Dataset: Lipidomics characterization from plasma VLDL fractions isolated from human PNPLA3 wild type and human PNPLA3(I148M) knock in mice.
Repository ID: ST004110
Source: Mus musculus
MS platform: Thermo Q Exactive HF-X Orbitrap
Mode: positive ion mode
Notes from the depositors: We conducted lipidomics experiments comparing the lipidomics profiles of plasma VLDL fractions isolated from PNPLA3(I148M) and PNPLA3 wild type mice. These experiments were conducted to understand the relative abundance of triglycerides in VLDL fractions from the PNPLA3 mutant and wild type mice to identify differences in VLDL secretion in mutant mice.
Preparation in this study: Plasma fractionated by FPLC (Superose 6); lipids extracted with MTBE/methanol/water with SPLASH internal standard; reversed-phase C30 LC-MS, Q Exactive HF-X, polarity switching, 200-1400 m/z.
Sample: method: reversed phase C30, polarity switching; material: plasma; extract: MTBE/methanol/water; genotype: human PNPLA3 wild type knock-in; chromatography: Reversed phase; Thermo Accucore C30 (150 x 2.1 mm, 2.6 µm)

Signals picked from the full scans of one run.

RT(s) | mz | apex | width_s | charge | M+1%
224 | 654.3322 | 8.6e5 | 12 | 1 | 36
224 | 637.3054 | 7.7e5 | 12 | 1 | 35
224 | 352.2845 | 2.4e5 | 11 | - | -
225 | 412.3416 | 3.5e5 | 8 | 1 | 35
226 | 444.2623 | 4.0e5 | 12 | 1 | 29
257 | 358.3676 | 1.1e6 | 8 | 1 | 25
262 | 447.2480 | 2.9e5 | 11 | - | -
263 | 299.2579 | 2.7e5 | 13 | - | -
263 | 407.2554 | 2.3e5 | 10 | - | -
264 | 312.3621 | 7.7e5 | 10 | 1 | 21
270 | 371.1010 | 2.8e5 | 20 | 1 | 34
271 | 554.1760 | 3.1e5 | 19 | 1 | 47
279 | 314.3414 | 5.0e5 | 8 | 1 | 22
279 | 261.0656 | 3.0e5 | 7 | - | -
284 | 524.3712 | 2.8e5 | 12 | 1 | 43
294 | 650.4390 | 3.3e5 | 23 | 1 | 39
304 | 215.2198 | 4.2e5 | 244 | - | -
310 | 325.2709 | 4.7e5 | 10 | - | -
325 | 382.4404 | 8.7e5 | 87 | 1 | 28
337 | 343.0446 | 2.3e5 | 548 | - | -
349 | 431.3839 | 5.0e5 | 35 | - | -
349 | 347.0583 | 2.2e5 | 350 | - | -
350 | 226.1800 | 7.5e5 | 152 | - | -
350 | 430.3639 | 3.2e5 | 33 | - | -
376 | 339.2867 | 2.5e5 | 7 | - | -
377 | 628.1945 | 5.4e5 | 13 | - | -
377 | 629.1953 | 3.7e5 | 8 | 1 | 56
386 | 244.1906 | 7.0e5 | 106 | - | -
386 | 229.1991 | 3.2e5 | 95 | - | -
394 | 777.5761 | 2.2e5 | 31 | - | -
395 | 746.5624 | 8.0e5 | 244 | - | -
395 | 513.4190 | 3.3e5 | 66 | - | -
396 | 760.5782 | 4.6e5 | 81 | 1 | 47
399 | 497.4241 | 3.8e5 | 92 | - | -
399 | 351.3296 | 2.5e5 | 84 | - | -
400 | 600.4682 | 9.7e5 | 262 | 1 | 38
400 | 644.4945 | 8.5e5 | 275 | 1 | 41
400 | 406.3289 | 8.2e5 | 110 | - | -
400 | 527.4348 | 6.8e5 | 229 | - | -
400 | 474.3901 | 4.4e5 | 109 | 1 | 33
400 | 776.5729 | 3.7e5 | 45 | - | -
400 | 804.6047 | 2.7e5 | 70 | - | -
400 | 733.5499 | 2.3e5 | 57 | - | -
401 | 790.5892 | 6.0e5 | 62 | - | -
401 | 384.3468 | 4.2e5 | 70 | 1 | 32
401 | 834.6148 | 3.2e5 | 48 | - | -
402 | 376.3183 | 4.6e5 | 105 | - | -
402 | 371.3151 | 2.2e5 | 13 | - | -
403 | 689.5240 | 3.0e5 | 56 | - | -
404 | 453.3979 | 2.7e5 | 106 | - | -
404 | 407.3334 | 2.5e5 | 85 | - | -
405 | 717.6117 | 3.8e5 | 53 | - | -
406 | 512.4158 | 9.9e5 | 289 | - | -
407 | 703.5404 | 5.1e5 | 111 | - | -
407 | 557.4453 | 3.4e5 | 70 | - | -
408 | 452.3945 | 8.9e5 | 185 | - | -
408 | 659.5135 | 6.6e5 | 61 | - | -
408 | 483.4085 | 5.5e5 | 234 | 1 | 26
409 | 688.5207 | 6.3e5 | 259 | - | -
409 | 354.3364 | 3.6e5 | 98 | - | -
410 | 747.5660 | 3.8e5 | 62 | - | -
410 | 791.5924 | 2.6e5 | 65 | - | -
410 | 678.4707 | 2.4e5 | 13 | - | -
410 | 628.4995 | 1.0e6 | 199 | - | -
410 | 672.5255 | 8.4e5 | 198 | - | -
410 | 209.1535 | 3.6e5 | 133 | - | -
412 | 469.3929 | 3.0e5 | 49 | - | -
413 | 732.5468 | 5.4e5 | 251 | - | -
413 | 409.3118 | 3.5e5 | 124 | - | -
413 | 266.1726 | 2.6e5 | 80 | - | -
413 | 392.3131 | 2.5e5 | 69 | - | -
414 | 803.5439 | 4.2e5 | 7 | - | -
414 | 429.2400 | 3.7e5 | 22 | - | -
414 | 420.3681 | 2.4e5 | 95 | - | -
415 | 436.3417 | 6.4e5 | 26 | 1 | 38
415 | 350.2662 | 3.8e5 | 60 | - | -
415 | 479.3481 | 3.7e5 | 12 | 1 | 42
415 | 435.3219 | 2.3e5 | 44 | - | -
416 | 556.4419 | 9.5e5 | 272 | - | -
416 | 716.5516 | 6.4e5 | 200 | - | -
416 | 541.4505 | 4.6e5 | 86 | - | -
416 | 275.2773 | 2.3e5 | 467 | - | -
418 | 571.4612 | 6.8e5 | 234 | - | -
418 | 336.3256 | 3.2e5 | 105 | - | -
418 | 717.5558 | 3.0e5 | 81 | - | -
422 | 371.3153 | 5.5e5 | 7 | - | -
422 | 388.3419 | 2.8e5 | 9 | - | -
425 | 615.4873 | 6.7e5 | 223 | - | -
425 | 271.2265 | 2.5e5 | 96 | - | -
426 | 265.0033 | 2.4e5 | 70 | - | -
427 | 681.5928 | 3.6e5 | 39 | - | -
430 | 1452.1805 | 3.0e5 | 21 | - | -
431 | 374.3026 | 3.2e5 | 59 | - | -
432 | 1089.8893 | 2.2e5 | 13 | - | -
435 | 629.5028 | 4.8e5 | 79 | - | -
436 | 673.5290 | 3.3e5 | 84 | - | -
439 | 1089.6394 | 2.3e5 | 7 | - | -
439 | 701.5473 | 2.2e5 | 5 | - | -
441 | 298.3102 | 2.4e5 | 79 | - | -
442 | 1452.8502 | 7.6e5 | 58 | - | -
444 | 494.4761 | 1.2e6 | 299 | - | -
445 | 726.6110 | 4.8e5 | 48 | - | -
446 | 1452.5149 | 5.4e5 | 61 | - | -
446 | 682.5977 | 2.3e5 | 49 | - | -
447 | 384.3258 | 5.5e5 | 64 | 1 | 35
447 | 875.7561 | 3.7e5 | 60 | - | -
447 | 744.6614 | 2.5e5 | 41 | - | -
447 | 786.6847 | 3.7e5 | 32 | - | -
447 | 748.6845 | 3.5e5 | 30 | - | -
448 | 739.5730 | 1.1e6 | 39 | 1 | 41
448 | 679.6342 | 7.1e5 | 59 | 1 | 54
448 | 759.6728 | 5.1e5 | 62 | - | -
448 | 681.5940 | 4.1e5 | 25 | - | -
448 | 771.6722 | 2.9e5 | 76 | - | -
448 | 743.6399 | 2.3e5 | 7 | - | -
450 | 718.6464 | 1.1e6 | 65 | 1 | 47
450 | 761.6912 | 5.6e5 | 16 | 1 | 50
450 | 353.3025 | 2.7e5 | 7 | - | -
451 | 747.6825 | 1.1e6 | 66 | - | -
451 | 702.2132 | 7.7e5 | 7 | 1 | 71
451 | 726.6925 | 2.8e5 | 67 | - | -
451 | 716.6316 | 2.7e5 | 58 | - | -
451 | 774.7081 | 2.6e5 | 61 | - | -
452 | 760.6657 | 7.3e5 | 60 | - | -
452 | 876.7591 | 2.9e5 | 20 | - | -
452 | 785.6876 | 2.4e5 | 82 | - | -
453 | 739.7036 | 2.5e5 | 24 | - | -
454 | 725.6873 | 7.9e5 | 64 | - | -
454 | 645.6294 | 4.4e5 | 47 | - | -
454 | 769.7140 | 3.0e5 | 33 | - | -
454 | 684.6603 | 3.0e5 | 55 | - | -
454 | 719.6075 | 2.3e5 | 41 | - | -
456 | 740.7002 | 2.8e5 | 50 | - | -
459 | 261.0657 | 3.2e5 | 25 | - | -
464 | 368.4249 | 2.9e5 | 30 | - | -
464 | 1460.8474 | 2.9e5 | 53 | - | -
464 | 1089.8895 | 2.8e5 | 31 | - | -
465 | 1453.1862 | 9.3e5 | 55 | - | -
465 | 762.6927 | 2.4e5 | 41 | - | -
465 | 701.5472 | 2.2e5 | 18 | - | -
467 | 312.3257 | 7.6e5 | 6 | 1 | 24
467 | 778.2320 | 2.2e5 | 22 | - | -
468 | 719.6067 | 2.3e5 | 27 | - | -
468 | 1460.5113 | 2.3e5 | 36 | - | -
470 | 1460.1792 | 2.7e5 | 32 | 1 | 89
471 | 1090.8940 | 2.5e5 | 61 | - | -
473 | 1454.5223 | 3.1e5 | 46 | - | -
474 | 759.2216 | 2.5e5 | 58 | - | -
475 | 437.3609 | 3.4e5 | 58 | - | -
476 | 423.3449 | 3.7e5 | 172 | - | -
476 | 1089.8904 | 2.5e5 | 15 | - | -
477 | 436.3575 | 9.5e5 | 88 | - | -
478 | 1458.5148 | 2.9e5 | 26 | - | -
481 | 1454.1894 | 5.3e5 | 61 | - | -
483 | 1090.1422 | 4.0e5 | 47 | - | -
494 | 1090.6436 | 3.7e5 | 37 | - | -
495 | 1453.5208 | 8.7e5 | 62 | - | -
496 | 1453.8556 | 6.8e5 | 58 | 1 | 26
496 | 1459.5156 | 2.7e5 | 68 | - | -
497 | 1090.3925 | 4.7e5 | 21 | - | -
497 | 1459.1825 | 3.7e5 | 16 | - | -
497 | 441.2976 | 3.5e5 | 73 | - | -
498 | 1458.8491 | 2.8e5 | 45 | - | -
499 | 419.3151 | 2.3e5 | 82 | - | -
503 | 360.3234 | 7.7e5 | 96 | 1 | 27
504 | 312.3257 | 2.7e5 | 9 | - | -
511 | 270.2425 | 6.5e5 | 20 | - | -
514 | 509.4681 | 2.5e5 | 168 | - | -
516 | 729.6502 | 1.1e6 | 101 | 1 | 53
516 | 751.6326 | 7.8e5 | 33 | 1 | 51
517 | 709.6817 | 4.4e5 | 83 | - | -
517 | 223.0698 | 2.3e5 | 40 | - | -
523 | 776.2325 | 6.4e5 | 7 | 1 | 72
523 | 322.2525 | 4.7e5 | 77 | 1 | 32
524 | 361.3271 | 2.5e5 | 29 | - | -
543 | 702.6485 | 2.5e5 | 8 | - | -
546 | 495.4791 | 2.7e5 | 281 | - | -
559 | 443.1828 | 2.6e5 | 225 | - | -
561 | 702.6486 | 2.2e5 | 10 | - | -
570 | 269.0645 | 2.4e5 | 234 | - | -
573 | 331.1123 | 2.4e5 | 203 | - | -
576 | 469.3287 | 5.0e5 | 9 | 1 | 41
576 | 447.3449 | 4.3e5 | 70 | 1 | 29
578 | 512.5041 | 3.7e5 | 113 | 1 | 39
589 | 466.5346 | 9.2e5 | 6 | 1 | 37
589 | 746.6643 | 3.7e5 | 46 | - | -
592 | 786.6316 | 3.3e5 | 8 | 1 | 60
594 | 253.1273 | 2.8e5 | 251 | - | -
596 | 215.0790 | 2.6e5 | 286 | - | -
597 | 681.5811 | 5.1e5 | 176 | - | -
597 | 272.1548 | 2.6e5 | 275 | - | -
598 | 850.2512 | 5.4e5 | 7 | 1 | 64
601 | 769.6078 | 2.4e5 | 10 | - | -
605 | 592.5678 | 2.3e5 | 48 | - | -
607 | 229.1546 | 2.4e5 | 61 | - | -
607 | 275.1232 | 2.3e5 | 100 | - | -
610 | 546.4883 | 2.5e5 | 69 | - | -
614 | 547.5199 | 2.4e5 | 114 | - | -
616 | 395.3495 | 6.6e5 | 197 | - | -
617 | 685.5550 | 2.4e5 | 20 | - | -
618 | 786.6334 | 4.0e5 | 7 | 1 | 44
620 | 255.1061 | 3.8e5 | 83 | - | -
620 | 675.6232 | 2.5e5 | 158 | - | -
623 | 214.0897 | 2.3e5 | 10 | - | -
626 | 660.6093 | 5.3e5 | 109 | - | -
626 | 528.4987 | 2.5e5 | 78 | - | -
626 | 277.1406 | 2.4e5 | 145 | - | -
628 | 674.6198 | 5.6e5 | 121 | - | -
628 | 350.2981 | 2.3e5 | 108 | - | -
628 | 329.1932 | 2.5e5 | 98 | - | -
629 | 266.1727 | 2.3e5 | 24 | - | -
630 | 639.5825 | 1.1e6 | 164 | 1 | 52
633 | 243.1088 | 2.4e5 | 53 | - | -
635 | 224.8752 | 2.6e5 | 54 | - | -
636 | 619.5955 | 2.3e5 | 7 | - | -
641 | 562.5748 | 2.6e5 | 11 | - | -
642 | 706.5937 | 7.3e5 | 106 | - | -
642 | 804.5547 | 4.6e5 | 12 | 1 | 50
642 | 531.4078 | 4.1e5 | 12 | - | -
642 | 537.4998 | 3.8e5 | 229 | - | -
642 | 553.3897 | 2.7e5 | 10 | - | -
642 | 201.1597 | 2.2e5 | 20 | - | -
642 | 854.5694 | 2.2e5 | 8 | - | -
647 | 550.4843 | 2.5e5 | 50 | - | -
647 | 834.6153 | 2.3e5 | 54 | - | -
648 | 701.5603 | 7.6e5 | 11 | 1 | 33
650 | 306.2718 | 3.1e5 | 147 | - | -
650 | 261.0657 | 3.1e5 | 65 | - | -
650 | 415.2111 | 2.5e5 | 44 | - | -
651 | 586.4384 | 2.3e5 | 26 | - | -
652 | 806.5549 | 2.2e5 | 4 | - | -
653 | 663.6398 | 7.6e5 | 107 | 1 | 47
653 | 277.2383 | 3.4e5 | 93 | - | -
653 | 747.6789 | 2.3e5 | 15 | - | -
654 | 329.1932 | 2.4e5 | 29 | - | -
655 | 517.5093 | 2.5e5 | 47 | - | -
656 | 421.3518 | 2.7e5 | 137 | - | -
657 | 736.5427 | 2.2e5 | 20 | - | -
658 | 722.5006 | 2.5e5 | 12 | - | -
659 | 344.0469 | 2.6e5 | 114 | - | -
659 | 746.6604 | 2.6e5 | 17 | - | -
660 | 771.6708 | 2.5e5 | 11 | - | -
661 | 874.5579 | 4.3e5 | 8 | 1 | 57
661 | 294.1546 | 2.6e5 | 63 | - | -
661 | 457.2769 | 2.5e5 | 34 | - | -
662 | 288.9218 | 2.6e5 | 137 | - | -
662 | 568.4946 | 2.4e5 | 92 | - | -
663 | 452.3580 | 2.4e5 | 31 | - | -
663 | 213.0981 | 2.2e5 | 109 | - | -
663 | 702.4129 | 2.2e5 | 38 | - | -
664 | 734.5104 | 2.4e5 | 22 | - | -
665 | 586.4380 | 2.4e5 | 10 | - | -
665 | 831.5724 | 3.6e5 | 10 | - | -
665 | 328.2538 | 3.6e5 | 125 | - | -
665 | 345.0470 | 2.2e5 | 10 | - | -
667 | 780.5547 | 6.3e5 | 10 | 1 | 41
667 | 605.5439 | 2.9e5 | 14 | - | -
667 | 243.1564 | 2.4e5 | 277 | - | -
668 | 830.5695 | 6.0e5 | 10 | - | -
668 | 540.5355 | 3.4e5 | 155 | - | -
669 | 722.5015 | 2.9e5 | 20 | - | -
670 | 231.0933 | 3.3e5 | 69 | - | -
670 | 224.8732 | 2.4e5 | 16 | - | -
670 | 275.1232 | 2.3e5 | 6 | - | -
671 | 223.1183 | 2.8e5 | 14 | - | -
671 | 275.2773 | 2.4e5 | 31 | - | -
672 | 924.2700 | 4.8e5 | 6 | 1 | 74
672 | 213.1097 | 3.3e5 | 80 | - | -
672 | 719.6499 | 2.4e5 | 41 | - | -
674 | 224.8699 | 2.7e5 | 8 | - | -
674 | 285.2979 | 2.3e5 | 21 | - | -
674 | 730.5373 | 2.2e5 | 9 | - | -
676 | 325.1616 | 3.2e5 | 66 | - | -
676 | 710.6934 | 2.3e5 | 21 | - | -
676 | 283.0800 | 2.2e5 | 20 | - | -
680 | 671.6086 | 2.7e5 | 84 | - | -
680 | 303.1796 | 2.6e5 | 127 | - | -
680 | 272.1548 | 2.3e5 | 12 | - | -
680 | 754.5275 | 2.2e5 | 7 | - | -
681 | 276.1189 | 4.0e5 | 123 | - | -
681 | 728.4690 | 2.6e5 | 34 | - | -
681 | 1392.2231 | 2.3e5 | 26 | - | -
681 | 270.2426 | 2.2e5 | 14 | - | -
685 | 652.5705 | 2.9e5 | 20 | - | -
685 | 224.8689 | 2.6e5 | 5 | - | -
687 | 226.1743 | 6.0e5 | 194 | - | -
687 | 689.5587 | 3.4e5 | 11 | - | -
688 | 1351.0891 | 2.3e5 | 24 | - | -
688 | 760.6690 | 3.4e5 | 14 | - | -
688 | 819.5538 | 2.6e5 | 42 | - | -
688 | 246.2426 | 2.5e5 | 27 | - | -
689 | 567.4919 | 6.5e5 | 286 | - | -
689 | 355.2815 | 6.4e5 | 261 | - | -
689 | 363.3102 | 2.9e5 | 109 | - | -
689 | 224.1757 | 2.8e5 | 165 | - | -
689 | 227.1865 | 2.4e5 | 60 | - | -
689 | 240.1451 | 2.2e5 | 32 | - | -
690 | 255.1814 | 3.1e5 | 120 | - | -
690 | 724.7055 | 2.8e5 | 19 | - | -
690 | 224.8727 | 2.5e5 | 7 | - | -
690 | 745.6551 | 2.2e5 | 5 | - | -
692 | 359.1672 | 2.4e5 | 62 | - | -
693 | 288.9217 | 2.5e5 | 10 | - | -
693 | 211.1804 | 2.5e5 | 81 | - | -
694 | 369.2976 | 2.2e5 | 16 | - | -
694 | 759.7164 | 2.2e5 | 20 | - | -
694 | 491.4575 | 2.7e5 | 111 | - | -
697 | 279.1813 | 2.7e5 | 20 | - | -
697 | 541.4503 | 2.2e5 | 53 | - | -
698 | 681.5802 | 2.3e5 | 17 | - | -
699 | 780.5543 | 9.1e5 | 10 | 1 | 66
699 | 261.0656 | 3.2e5 | 5 | - | -
699 | 623.5549 | 2.3e5 | 23 | - | -
700 | 425.3659 | 2.6e5 | 77 | - | -
701 | 685.6802 | 2.3e5 | 10 | - | -
701 | 747.5634 | 2.2e5 | 48 | - | -
701 | 409.3117 | 2.2e5 | 18 | - | -
702 | 223.1182 | 2.3e5 | 32 | - | -
703 | 462.3240 | 3.6e5 | 7 | - | -
703 | 272.1548 | 2.5e5 | 47 | - | -
705 | 443.1830 | 2.3e5 | 52 | - | -
706 | 758.6772 | 3.6e5 | 68 | - | -
706 | 214.1298 | 2.9e5 | 219 | - | -
707 | 213.0981 | 2.3e5 | 39 | - | -
707 | 350.2663 | 2.3e5 | 23 | - | -
707 | 240.1806 | 2.2e5 | 17 | - | -
708 | 205.1448 | 3.4e5 | 136 | - | -
708 | 710.6943 | 3.3e5 | 15 | - | -
708 | 237.0961 | 2.8e5 | 10 | - | -
709 | 727.6726 | 1.0e6 | 117 | - | -
709 | 549.4818 | 5.3e5 | 257 | - | -
709 | 277.1407 | 2.8e5 | 55 | - | -
709 | 710.7149 | 2.7e5 | 10 | - | -
709 | 437.3607 | 2.6e5 | 19 | - | -
710 | 224.8683 | 2.8e5 | 30 | - | -
710 | 202.1436 | 2.4e5 | 149 | - | -
711 | 652.5706 | 2.7e5 | 16 | - | -
711 | 508.5817 | 2.5e5 | 10 | - | -
712 | 759.5231 | 2.7e5 | 11 | - | -
712 | 719.6497 | 2.6e5 | 15 | - | -
713 | 207.1240 | 3.4e5 | 228 | - | -
713 | 344.1760 | 2.8e5 | 190 | - | -
713 | 257.1358 | 2.3e5 | 34 | - | -
714 | 230.1238 | 2.6e5 | 140 | - | -
715 | 787.7076 | 3.6e5 | 69 | - | -
717 | 224.8710 | 2.4e5 | 8 | - | -
717 | 568.4948 | 2.2e5 | 8 | - | -
718 | 685.6805 | 2.7e5 | 10 | - | -
718 | 223.1183 | 2.2e5 | 27 | - | -
721 | 746.6986 | 5.3e5 | 59 | - | -
722 | 235.1301 | 3.0e5 | 80 | - | -
722 | 839.5974 | 2.6e5 | 11 | - | -
722 | 681.5793 | 2.4e5 | 12 | - | -
722 | 415.2114 | 2.4e5 | 20 | - | -
722 | 517.2565 | 2.3e5 | 7 | - | -
723 | 755.6772 | 6.6e5 | 115 | 1 | 63
723 | 685.6937 | 3.9e5 | 130 | - | -
723 | 758.7138 | 3.7e5 | 71 | - | -
723 | 317.1567 | 2.3e5 | 6 | - | -
723 | 754.5271 | 2.3e5 | 24 | - | -
723 | 265.0033 | 2.2e5 | 44 | - | -
724 | 744.7015 | 7.3e5 | 61 | - | -
724 | 728.6742 | 6.2e5 | 127 | - | -
724 | 1372.0602 | 4.3e5 | 52 | - | -
724 | 469.3929 | 2.5e5 | 54 | - | -
724 | 331.0313 | 2.5e5 | 26 | - | -
724 | 213.0982 | 2.4e5 | 29 | - | -
724 | 423.3450 | 2.3e5 | 74 | - | -
725 | 744.5543 | 4.5e5 | 10 | 1 | 44
725 | 685.5551 | 3.9e5 | 112 | - | -
726 | 833.5706 | 3.5e5 | 25 | - | -
726 | 210.1794 | 2.8e5 | 36 | - | -
726 | 1372.2552 | 2.6e5 | 24 | - | -
726 | 212.1586 | 2.5e5 | 51 | - | -
726 | 645.4983 | 2.3e5 | 35 | - | -
726 | 351.3296 | 2.3e5 | 56 | - | -
726 | 310.2350 | 2.2e5 | 24 | - | -
726 | 601.4718 | 2.2e5 | 7 | - | -
727 | 725.5783 | 2.4e5 | 6 | - | -
728 | 350.2982 | 2.4e5 | 19 | - | -
729 | 704.6618 | 4.8e5 | 35 | - | -
729 | 769.6925 | 9.7e5 | 76 | - | -
729 | 800.7256 | 4.7e5 | 77 | - | -
729 | 385.3293 | 3.7e5 | 48 | - | -
729 | 722.5010 | 3.5e5 | 49 | - | -
729 | 268.1759 | 2.2e5 | 43 | - | -
730 | 638.6074 | 3.8e5 | 9 | - | -
730 | 585.4768 | 2.8e5 | 11 | - | -
730 | 243.1088 | 2.7e5 | 93 | - | -
730 | 759.7160 | 2.7e5 | 24 | - | -
730 | 758.2222 | 2.4e5 | 34 | - | -
731 | 386.3415 | 8.2e5 | 75 | - | -
731 | 570.5476 | 4.4e5 | 8 | 1 | 46
731 | 847.6051 | 3.3e5 | 6 | - | -
731 | 265.1657 | 2.4e5 | 21 | - | -
732 | 1371.0568 | 7.7e5 | 74 | - | -
732 | 221.1396 | 4.2e5 | 70 | - | -
732 | 455.3779 | 2.7e5 | 6 | - | -
732 | 229.1546 | 2.7e5 | 116 | - | -
732 | 776.6969 | 2.6e5 | 71 | - | -
